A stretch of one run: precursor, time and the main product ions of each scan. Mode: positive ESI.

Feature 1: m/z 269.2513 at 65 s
116.8962:72 136.0216:62 137.0657:122 173.0220:68 177.1455:39 181.0934:65 183.0209:264 186.0213:42 202.9592:36 219.9279:86 220.1544:64 222.9906:98 225.0342:999 232.0844:59 233.0839:34 237.0102:372 249.8685:83 251.0755:163 251.9283:67

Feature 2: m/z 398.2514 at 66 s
144.0845:332 147.1355:331 155.1780:672 164.0531:489 188.0847:330 188.9720:349 193.1157:344 203.1549:464 211.2094:345 217.9168:999 224.1466:296 225.0527:458 251.1156:628 253.1700:510 275.9282:318 302.9597:656 306.9592:728 310.0620:459 311.2413:650 312.0553:350 319.0051:375 322.7719:482 336.0855:428 342.9621:353 350.0219:359 350.9235:367 351.9949:514 363.2138:467 366.2719:328 378.2873:865 379.0945:821 380.2585:688 382.2754:305 383.1469:921 387.8480:287 391.2125:566

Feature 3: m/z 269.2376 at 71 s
136.9600:65 139.0017:32 178.1155:52 179.0225:42 181.0775:151 183.0542:366 185.1781:98 195.1780:38 200.2404:37 208.9911:44 224.2625:39 225.0486:999 225.8965:54 233.1161:91 234.8971:71 237.0419:182 250.1167:48 251.0527:114

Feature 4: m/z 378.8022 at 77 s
121.1101:243 134.0219:129 136.9910:122 141.9866:247 154.9279:151 157.0721:626 159.0368:886 160.0955:135 167.0211:121 171.0620:999 187.0974:232 191.0598:210 197.0338:486 199.0414:224 211.0947:162 241.1649:130 243.1468:172 251.1853:237 252.1041:146 253.1368:423 262.1760:117 267.1854:172 271.0795:218 281.0159:160 281.2573:240 283.2690:186 293.1454:339 295.1213:299 297.1585:247 298.3345:165 309.1474:331 327.3200:146 345.0534:178 356.7102:155 362.6583:114 367.1294:120

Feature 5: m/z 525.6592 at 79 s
268.2044:125 269.0601:106 270.0521:136 285.0604:154 304.9203:124 315.0454:429 315.9528:119 322.9599:94 332.0832:327 332.9700:288 337.1152:105 346.9594:113 349.1077:179 350.0955:122 356.8575:173 364.9687:169 416.0132:93 426.0493:137 430.0880:239 454.0947:175 460.1110:97 462.0641:660 463.0188:409 472.0970:106 477.8068:128 479.8714:131 480.1133:375 488.0967:153 490.0760:937 490.9837:218 492.4310:110 506.0366:999 506.1859:176 506.7111:136 507.0500:256 508.0549:415

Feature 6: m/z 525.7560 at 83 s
186.0353:74 260.9907:100 262.0526:76 268.1048:100 269.0783:96 285.1050:72 286.9901:89 304.8975:139 315.0616:416 316.0565:124 331.0382:179 332.0738:196 333.0682:179 333.9858:127 349.1022:278 350.2735:190 363.9305:109 411.1829:123 448.0814:320 461.0094:127 462.0939:285 463.0956:84 467.2067:116 472.0228:185 477.9004:74 480.0338:201 488.0552:125 489.7041:81 490.0780:999 491.0363:178 505.3351:74 506.0545:192 507.1579:95 508.0956:819 508.9142:133 512.9592:78

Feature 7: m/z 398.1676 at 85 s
130.9907:511 147.1293:250 172.0845:238 197.1443:363 200.9651:223 223.1092:495 241.8969:262 253.2849:316 254.1156:276 271.1521:353 272.1851:243 285.1114:261 298.9599:322 304.7720:329 312.3024:540 312.9931:459 327.3849:430 335.0680:468 337.2025:615 338.2256:493 352.1022:308 353.9593:264 354.3366:236 363.3637:538 364.1314:543 365.2524:683 378.0604:676 378.2622:999 379.3166:577 380.0124:325 381.0216:456 381.3174:283 382.1507:617 382.9332:235 385.2092:315 391.7806:393

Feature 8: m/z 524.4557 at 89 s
207.9906:47 261.0211:200 261.9471:46 268.1096:60 284.9885:270 286.0806:193 290.0733:62 303.0562:51 315.0238:69 323.8376:45 327.1110:46 330.9657:117 332.0107:43 348.9863:185 349.9989:109 391.9514:69 405.8976:45 418.9148:44 434.1278:53 446.0704:68 448.0983:82 460.0053:50 462.1148:160 463.0583:122 465.9487:46 468.8659:43 472.0809:68 478.0427:53 480.0334:66 486.0996:59 490.1245:173 506.0746:999 507.0006:227 508.0457:125 508.2717:48 508.7138:55

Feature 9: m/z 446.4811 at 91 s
220.9931:349 230.9026:258 234.9074:269 235.9993:232 240.0068:220 248.9126:198 250.0044:313 250.9481:429 267.8702:246 279.0713:186 308.9802:211 336.0037:912 337.0335:186 341.0631:234 344.0381:191 353.0809:237 353.9368:589 355.0179:436 363.9917:999 364.9614:279 366.9298:237 370.9807:247 374.0317:243 380.9853:371 381.9851:373 382.9985:283 384.9336:337 388.1715:206 392.0112:238 394.8241:196 397.9139:202 400.0154:284 401.0750:196 428.0531:684 429.0094:259 430.2567:239

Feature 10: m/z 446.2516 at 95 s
220.9426:240 230.8767:243 231.9433:357 232.9441:427 233.9886:230 248.9088:240 249.8959:269 250.9703:293 251.9187:433 267.9187:224 308.9799:317 313.9430:352 323.9398:300 336.0218:502 337.0515:299 338.8745:231 341.9372:483 345.9437:312 352.9775:364 353.9862:842 355.0164:516 363.9814:999 365.0067:348 367.0466:299 371.0170:449 373.9222:260 381.0011:649 381.9537:432 383.0065:457 399.0938:342 400.0298:988 401.0374:434 410.0294:366 415.9572:296 428.0167:820 429.0609:476

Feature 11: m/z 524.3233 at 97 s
260.9583:34 285.0622:61 320.9868:42 330.9892:186 333.0216:63 336.0443:32 347.9484:34 349.0034:409 350.0982:66 366.1049:252 460.1216:40 461.0136:67 462.0133:85 463.0469:57 464.0460:53 470.0927:57 477.9179:61 478.2042:36 479.1268:35 486.8406:33 488.0615:154 504.9433:40 506.0392:999 507.0361:258 508.0664:94

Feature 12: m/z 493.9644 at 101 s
209.0533:368 224.1213:622 224.9160:508 253.1778:470 281.0220:999 291.9902:347 315.9091:492 316.7094:396 316.9704:641 332.1138:566 335.0471:522 336.0621:828 336.8654:562 342.8467:747 344.3079:465 353.0557:530 387.2906:404 391.3028:351 421.9905:377 429.0159:472 431.0089:606 433.9514:804 446.8700:539 447.0319:583 448.0799:780 448.7417:763 449.0981:988 459.1345:769 461.1156:403 462.1802:496 467.8663:693 474.3532:351 474.9775:920 475.3105:354 475.9191:411 477.1823:719

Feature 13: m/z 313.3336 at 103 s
103.1094:177 109.0940:975 119.1157:225 123.0223:459 131.0838:269 135.1617:510 151.0451:397 163.0216:359 191.1458:178 198.9038:262 200.9033:423 203.1785:490 204.9650:902 219.2473:240 226.8656:333 227.2438:232 237.2404:309 238.8136:337 239.0705:808 240.2406:287 252.3031:348 256.0842:312 257.2031:948 267.1782:434 269.2717:410 276.0959:290 277.0862:449 283.8495:239 284.2418:207 293.9265:304 294.2125:583 295.1669:487 295.8851:999 296.2022:676 296.9313:909 308.0219:760

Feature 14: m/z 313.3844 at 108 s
109.1365:418 110.1151:266 119.0837:206 125.1398:394 149.1414:235 158.9908:293 166.9592:299 172.1818:999 179.0222:383 214.8970:213 219.1559:375 221.2719:178 222.0533:226 227.0842:209 241.2525:857 243.1472:312 252.1780:688 257.1612:573 268.0843:387 269.2642:476 271.1782:280 285.2048:317 294.0388:843 295.9103:560 296.2916:389 296.9704:207 297.3064:365 299.9904:199

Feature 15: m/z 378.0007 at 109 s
155.0750:292 157.0375:942 159.1332:825 160.1194:202 171.1149:874 172.0523:171 183.1068:280 185.0240:219 195.0623:191 197.0836:450 205.0529:401 211.0790:245 218.9693:285 223.0898:183 225.1014:223 227.1758:283 239.1487:177 251.1193:999 252.1230:571 253.1774:616 262.1780:217 265.1259:232 271.1440:199 281.1066:279 283.1433:420 293.1808:321 295.1706:646 309.1910:595 348.0677:260 356.6747:170 357.9532:243 359.0445:777 359.3317:185 359.9837:222 361.0144:172 362.3672:195

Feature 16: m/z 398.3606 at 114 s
145.0009:380 146.8984:627 189.0410:324 205.1491:575 230.0220:293 231.0253:607 253.1330:944 276.8343:596 277.2426:328 285.9951:999 287.8348:330 289.7513:355 294.8345:497 305.1156:618 309.9698:542 320.0002:320 325.2087:370 326.7690:408 333.0217:344 336.0949:982 341.9371:773 343.2093:266 351.0191:475 353.2318:605 364.9974:444 365.9599:558 370.1810:330 374.4045:578 378.2366:712 378.9261:402 379.4267:302 380.3139:679 382.0313:683 387.9281:367 394.2129:297 396.2923:280

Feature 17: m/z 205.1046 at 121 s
105.0485:94 143.0840:560 145.9591:921 148.9911:379 156.0215:999 158.9586:606

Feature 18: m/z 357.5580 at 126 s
109.0524:113 136.9897:107 145.1519:126 172.9283:100 189.0191:261 200.0533:102 202.1468:306 207.0531:156 207.9283:200 213.0846:154 238.8969:144 240.8965:187 251.9910:108 257.0468:637 258.0839:147 264.2093:182 269.9594:107 270.2153:109 274.0854:162 274.9593:191 285.0530:264 299.8655:151 300.9595:167 310.0388:143 311.3386:153 312.8654:282 313.2740:169 320.8868:258 322.0143:196 336.0590:123 339.0675:999 339.2736:175 340.1013:139 340.9851:235 349.3659:139 351.4286:110

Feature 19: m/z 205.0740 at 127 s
109.0840:962 148.9270:240 171.0233:256 184.8608:130 185.7993:81 186.8925:999 195.8344:301

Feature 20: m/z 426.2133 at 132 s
169.0825:325 187.1343:456 190.9593:290 214.9409:315 223.9006:290 229.9006:555 237.8964:309 277.0006:343 279.0219:293 289.8578:470 310.0759:797 323.8978:314 340.0027:393 357.0846:287 359.1153:321 360.0238:317 361.8084:301 364.0767:348 368.2406:334 376.9515:534 378.0787:803 378.2329:315 379.0394:347 382.9350:571 385.8026:509 390.1017:612 395.1199:291 396.1712:346 403.8513:367 407.0875:999 407.8044:388 408.0596:962 408.2706:362 409.2684:405 409.9858:304 424.1476:371

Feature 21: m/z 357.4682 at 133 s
133.0557:305 140.1001:764 162.9341:462 167.1781:411 187.0048:502 188.1467:511 194.9953:222 195.9905:423 206.2095:333 223.9905:613 238.9183:999 239.8968:397 247.0647:234 247.2581:353 256.9282:351 266.9587:223 283.1378:602 291.8355:188 292.9642:327 297.1158:636 303.0549:310 310.8739:214 311.2725:308 312.0661:701 313.1612:577 314.0672:445 315.0249:230 320.9280:220 323.0901:433 328.0234:496 329.1470:277 332.9280:197 336.9911:504 339.2719:669 340.1160:461 347.3967:362

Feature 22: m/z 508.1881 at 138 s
304.1068:36 321.0123:33 330.9863:333 332.0191:92 348.0793:65 349.0101:404 350.0489:231 366.0478:31 446.0830:40 454.0349:31 454.2513:52 462.0659:59 463.9154:32 472.0833:170 490.0794:999 491.0692:294 492.1064:48

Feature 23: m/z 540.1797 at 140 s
269.2093:404 273.8658:352 277.9593:279 293.9574:282 298.9059:298 309.9070:788 310.0912:518 316.0218:266 329.1178:588 330.1419:979 347.0815:263 347.9759:234 364.0530:329 376.8343:547 381.1006:272 381.9415:296 382.9436:552 390.3971:398 409.9311:437 433.9067:304 438.9286:300 449.1227:337 467.9026:333 478.0733:242 479.9830:285 486.1677:260 497.5552:278 505.9907:545 509.8355:254 511.4600:343 518.1968:290 521.7650:400 522.0693:999 522.9810:265 523.8774:614 537.2123:256

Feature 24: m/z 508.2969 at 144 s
314.0285:31 321.0403:47 331.0156:327 332.0435:94 333.0269:44 348.0488:48 349.0440:368 350.0297:205 351.0990:31 366.0582:50 367.0562:33 445.0988:31 446.1078:35 454.0521:52 464.0492:38 472.0995:175 473.0728:53 490.0921:999 491.0585:271 492.1639:55

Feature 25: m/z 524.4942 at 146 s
190.0895:204 268.0834:314 286.0482:152 288.1084:129 295.9961:166 302.9626:165 305.1268:165 309.1121:214 314.0875:320 315.0105:375 330.0085:301 330.9484:119 331.9682:202 332.2830:140 333.0816:225 364.0542:227 368.8980:116 380.9907:117 381.9114:223 426.0445:120 442.1472:110 462.0499:169 462.9920:155 477.1065:131 480.1074:603 481.0567:163 482.2506:116 487.8749:142 488.0449:144 490.1125:596 503.4853:152 505.4593:139 506.1086:999 507.1261:272 508.0487:495 514.8987:156

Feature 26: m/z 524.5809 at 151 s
205.0219:129 258.0345:151 268.0605:107 286.1237:180 296.0116:255 306.0020:140 314.0373:276 314.9731:185 317.9900:105 319.0765:133 332.1108:109 333.0365:134 345.9611:223 350.1318:181 363.9612:239 382.0336:427 382.9736:115 430.1476:183 444.1005:150 454.0189:119 462.0872:218 463.0547:330 464.0006:260 471.9886:139 479.0143:202 479.5844:110 480.1323:285 482.1403:185 488.1179:243 490.0237:999 493.0892:149 494.2406:146 506.0912:749 507.1355:209 508.0549:379 522.6161:130

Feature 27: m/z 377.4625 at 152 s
131.0582:140 155.0767:104 157.1235:791 159.1356:373 159.9833:78 168.0289:157 170.0847:85 171.0971:597 172.1035:121 173.1252:71 183.0846:80 185.0264:84 195.0236:82 197.1654:303 209.0842:133 223.1613:254 224.9595:72 237.1124:146 249.0376:134 250.1673:131 251.1925:999 251.9848:95 252.2407:79 253.1452:357 255.2408:83 293.1511:156 295.1782:72 307.1233:186 313.9592:126 316.9907:141 319.2128:115 324.9282:90 333.3177:132 359.4264:123 359.8260:82 361.2656:191

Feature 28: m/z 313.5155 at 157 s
109.1502:999 114.0219:330 123.1069:442 133.0346:267 137.0620:341 153.0533:548 165.0714:588 193.9592:336 201.0224:251 221.0834:225 241.2101:662 243.9592:454 250.9282:363 251.7407:228 257.2404:345 258.9535:194 263.9902:234 265.9907:387 267.0844:199 268.2520:155 279.0528:406 280.0527:569 288.9594:527 294.0179:256 295.2101:989 296.0217:436 296.3064:640 296.9297:266 297.1209:265 297.7472:288

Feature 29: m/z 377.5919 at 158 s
143.1136:255 153.0217:118 157.1002:434 159.0092:999 169.0843:108 171.1358:819 183.0388:187 185.0919:156 192.1154:100 197.0772:138 199.2004:261 200.1739:145 213.1095:207 241.0225:117 251.1620:631 253.1410:534 254.2007:222 255.2403:110 263.0219:165 265.2478:124 267.9594:123 277.1051:103 279.0222:123 279.3068:137 298.3483:113 309.0842:123 330.2433:105 335.9595:153 336.1535:132 359.2202:202 360.0699:290 360.9371:184 361.2763:229 366.8655:131 371.7413:136 373.7403:105

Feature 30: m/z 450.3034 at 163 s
222.9478:127 224.0055:206 273.2738:135 288.0503:376 289.0431:199 311.0075:231 322.9269:114 323.1078:126 328.9961:128 332.1478:128 339.0071:211 342.0994:176 342.9755:160 355.9852:152 356.9750:329 358.0145:532 358.9601:115 361.1491:134 367.9283:121 371.0281:160 376.0179:132 385.0114:585 385.9939:337 390.0461:164 396.0123:255 402.0077:124 403.0396:430 404.0147:999 412.9553:154 414.0050:133 415.0773:149 418.9807:202 421.0648:121 430.9994:181 432.0681:308 433.0274:134

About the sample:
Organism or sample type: Fungi
Instrument: amaZon X
Preparation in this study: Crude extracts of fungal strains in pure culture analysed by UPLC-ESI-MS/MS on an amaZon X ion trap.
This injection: method: UPLC-ESI-MS/MS, amaZon X; material: crude extract of pure fungal culture; setting: root endosphere isolate
Title: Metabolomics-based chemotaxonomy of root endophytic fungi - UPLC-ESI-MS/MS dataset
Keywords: Endophytes, Fungi
Accession: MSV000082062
